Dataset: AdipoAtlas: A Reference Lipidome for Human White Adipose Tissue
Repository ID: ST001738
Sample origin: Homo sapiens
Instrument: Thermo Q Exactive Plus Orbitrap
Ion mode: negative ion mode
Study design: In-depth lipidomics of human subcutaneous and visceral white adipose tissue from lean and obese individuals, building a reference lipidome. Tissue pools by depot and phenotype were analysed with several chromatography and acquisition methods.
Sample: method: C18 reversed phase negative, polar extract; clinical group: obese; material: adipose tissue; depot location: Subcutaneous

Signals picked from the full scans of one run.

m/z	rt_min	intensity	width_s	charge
427.218	0.98	6.2e4	10	-
910.774	0.98	5.9e4	5	-
1190.753	0.98	5.7e4	7	-
953.797	0.98	5.7e4	5	-
163.043	0.98	5.6e4	11	-
991.807	0.98	5.3e4	8	-
680.850	0.98	5.2e4	6	-
663.846	0.98	5.1e4	5	-
139.004	0.98	5.1e4	9	-
572.834	0.98	5.0e4	5	-
730.817	0.98	5.0e4	7	-
487.305	0.98	4.8e4	12	-
313.880	0.98	4.8e4	4	-
879.797	0.98	4.5e4	5	-
184.916	0.98	4.3e4	10	-
471.245	0.98	4.3e4	5	-
846.803	0.98	4.3e4	7	-
952.799	0.98	4.0e4	9	-
1112.738	0.98	3.8e4	5	-
322.893	0.98	3.8e4	7	-
913.791	0.98	3.7e4	4	-
403.048	0.98	3.7e4	4	-
109.006	0.98	9.0e5	9	1
155.874	0.98	5.7e5	8	-
792.860	0.98	3.5e5	12	1
176.993	0.98	3.2e5	5	-
782.831	0.98	3.1e5	10	-
265.950	0.98	1.9e5	5	-
267.073	0.98	1.8e5	11	-
332.922	0.98	1.7e5	7	-
536.884	0.98	1.5e5	7	-
400.909	0.98	1.4e5	6	-
243.062	0.98	1.4e5	9	-
111.020	0.98	1.2e5	13	-
210.884	0.98	1.2e5	10	-
604.872	0.98	1.2e5	13	-
139.007	0.98	1.1e5	9	-
605.887	0.98	1.0e5	6	-
855.833	0.98	1.0e5	4	1
264.934	0.98	9.7e4	5	-
383.192	0.98	9.5e4	9	-
151.026	0.98	9.0e4	11	-
319.101	0.98	8.7e4	7	-
232.059	0.98	8.5e4	4	-
152.978	0.98	8.4e4	5	-
196.011	0.98	7.7e4	5	-
275.075	0.98	7.7e4	8	-
312.968	0.98	7.5e4	6	-
594.843	0.98	7.3e4	5	-
228.799	0.98	6.9e4	6	-
1064.809	0.98	6.9e4	10	-
141.894	0.98	6.8e4	10	-
244.981	0.98	6.5e4	7	-
335.061	0.98	6.3e4	5	-
138.875	0.98	6.3e4	5	-
788.845	0.98	6.2e4	7	-
526.855	0.98	6.2e4	6	-
673.875	0.98	6.0e4	7	-
685.864	0.98	6.0e4	9	-
231.048	0.98	5.9e4	7	-
978.761	0.98	5.7e4	7	-
427.204	0.98	5.6e4	6	-
497.334	0.98	5.5e4	13	-
152.083	0.98	5.2e4	6	-
295.126	0.98	5.0e4	10	-
380.956	0.98	4.8e4	5	-
125.024	0.98	4.4e4	22	-
252.880	0.98	4.3e4	4	-
134.047	0.98	3.9e4	9	-
143.933	0.98	3.9e4	16	-
180.067	0.98	3.8e4	10	-
981.778	0.98	3.8e4	4	-
260.977	0.98	3.8e4	3	-
281.951	0.98	3.8e4	4	-
160.976	0.98	3.7e4	5	-
207.087	0.99	2.5e5	10	-
251.114	0.99	2.4e5	10	-
295.140	0.99	2.2e5	9	-
157.872	0.99	2.1e5	6	-
213.964	0.99	2.0e5	6	-
226.995	0.99	1.7e5	9	-
339.166	0.99	1.3e5	10	-
154.974	0.99	1.1e5	5	-
157.871	0.99	1.1e5	5	-
211.018	0.99	1.0e5	6	-
119.035	0.99	9.9e4	10	-
719.858	0.99	9.7e4	7	-
159.869	0.99	8.9e4	6	-
384.250	0.99	8.5e4	12	-
197.043	0.99	7.2e4	10	-
212.882	0.99	6.2e4	5	-
374.221	0.99	5.7e4	11	-
339.152	0.99	5.5e4	11	-
988.791	0.99	5.2e4	10	-
186.931	0.99	4.9e4	6	-
662.830	0.99	4.9e4	8	-
155.035	0.99	4.5e4	12	-
845.803	0.99	4.2e4	7	-
778.815	0.99	4.2e4	10	-
220.767	0.99	3.9e4	9	-
